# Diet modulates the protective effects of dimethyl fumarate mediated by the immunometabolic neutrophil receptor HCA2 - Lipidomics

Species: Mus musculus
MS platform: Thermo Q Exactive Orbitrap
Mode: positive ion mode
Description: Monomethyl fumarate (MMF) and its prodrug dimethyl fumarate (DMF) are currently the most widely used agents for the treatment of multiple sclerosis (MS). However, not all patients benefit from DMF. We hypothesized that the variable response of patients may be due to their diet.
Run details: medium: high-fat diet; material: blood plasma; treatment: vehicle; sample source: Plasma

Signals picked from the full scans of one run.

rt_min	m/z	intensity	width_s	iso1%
18.65	860.7089	1.7e5	15	44
18.69	840.7072	1.1e7	12	60
18.69	845.6622	9.6e6	12	59
18.69	717.5998	2.0e6	12	47
18.69	712.6445	1.6e6	12	46
18.69	685.5524	1.2e6	11	49
18.69	861.6362	1.1e6	12	58
18.69	1142.3673	6.1e5	8	-
18.69	1276.3527	4.9e5	9	120
18.69	919.6790	3.4e5	14	64
18.69	914.7235	3.2e5	14	-
18.69	823.6808	3.2e5	12	43
18.73	923.7647	6.6e5	29	53
18.73	897.7495	6.1e5	18	54
18.73	737.5837	1.8e5	12	53
18.76	831.6241	2.0e5	10	73
18.76	1038.7834	1.9e5	43	63
18.76	685.6103	1.8e5	10	-
18.80	889.6906	7.3e5	10	-
18.80	863.6731	4.5e5	13	-
18.80	1016.8032	3.7e5	15	59
18.82	547.4710	9.2e5	13	33
18.82	785.6051	8.3e5	11	-
18.82	884.7331	8.2e5	13	56
18.82	658.6456	4.4e5	11	49
18.86	769.6300	9.9e6	11	52
18.86	921.6925	4.8e6	16	61
18.86	887.6502	1.4e6	13	52
18.86	636.6637	1.2e6	11	46
18.86	811.6208	1.1e6	8	46
18.86	575.5019	9.4e5	13	42
18.86	493.4241	9.1e5	11	34
18.86	1013.6971	6.9e5	11	63
18.86	909.6919	6.5e5	11	71
18.86	937.6667	6.0e5	13	74
18.86	467.4083	5.9e5	13	32
18.86	633.5776	5.6e5	11	43
18.86	659.5936	4.8e5	19	35
18.86	1542.2854	4.6e5	8	-
18.86	1694.3475	4.0e5	13	128
18.86	1618.3175	3.4e5	6	85
18.86	1770.3775	2.3e5	8	122
18.86	831.7178	2.2e5	9	-
18.86	430.9131	1.9e5	111	-
18.86	713.5824	1.9e5	18	-
18.89	992.7674	7.4e6	9	75
18.89	916.7371	7.3e6	13	60
18.89	997.7228	4.5e6	9	73
18.89	963.6810	2.0e6	11	69
18.89	601.5173	1.7e6	8	48
18.89	904.7366	1.1e6	11	57
18.89	491.4080	1.0e6	11	34
18.89	984.7748	6.0e5	9	65
18.89	1720.3625	5.3e5	12	130
18.89	1644.3325	4.6e5	11	125
18.89	569.4548	4.2e5	15	-
18.89	908.7427	4.0e5	13	52
18.89	849.6948	3.8e5	11	72
18.89	983.7798	3.8e5	21	-
18.89	773.6643	3.0e5	7	69
18.89	918.8080	3.0e5	29	62
18.89	832.7124	3.0e5	32	-
18.89	907.7455	2.8e5	18	-
18.89	663.5683	2.8e5	13	-
18.89	709.5509	2.4e5	12	-
18.89	870.7355	2.0e5	13	-
18.89	805.7028	1.7e5	8	-
18.89	958.7584	1.7e5	13	-
18.94	1594.3162	1.2e6	10	114
18.94	1568.2998	8.0e5	12	149
18.94	875.7127	5.6e5	14	54
18.94	1796.3945	3.8e5	12	126
18.94	865.6854	2.3e5	16	-
18.97	599.5014	1.0e7	12	41
18.97	837.6337	7.7e6	12	56
18.97	799.6791	6.7e6	12	54
18.97	1696.3619	2.4e6	12	103
18.97	858.7254	2.3e6	14	54
18.97	1670.3466	1.6e6	10	110
18.97	857.7310	1.4e6	12	-
18.97	913.6655	1.3e6	16	60
18.97	889.6484	1.3e6	12	62
18.97	1746.3776	1.2e6	12	131
18.97	900.7011	8.8e5	16	15
18.97	846.7422	6.3e5	9	-
18.97	1093.6107	5.0e5	7	-
18.97	1026.6260	4.0e5	9	-
18.97	906.6384	3.5e5	9	-
18.97	660.6631	3.0e5	12	-
18.97	1071.8804	2.7e5	16	-
18.97	830.7192	2.6e5	7	-
18.97	700.6559	2.6e5	12	-
19.02	936.7621	2.5e6	14	61
19.02	941.7179	1.7e6	11	-
19.02	1018.8198	7.5e5	23	60
19.02	711.5659	5.2e5	9	-
19.02	517.4237	2.6e5	16	-
19.02	935.7593	2.6e5	25	-
19.02	1041.8033	2.4e5	23	-
19.02	781.6689	1.7e5	9	-
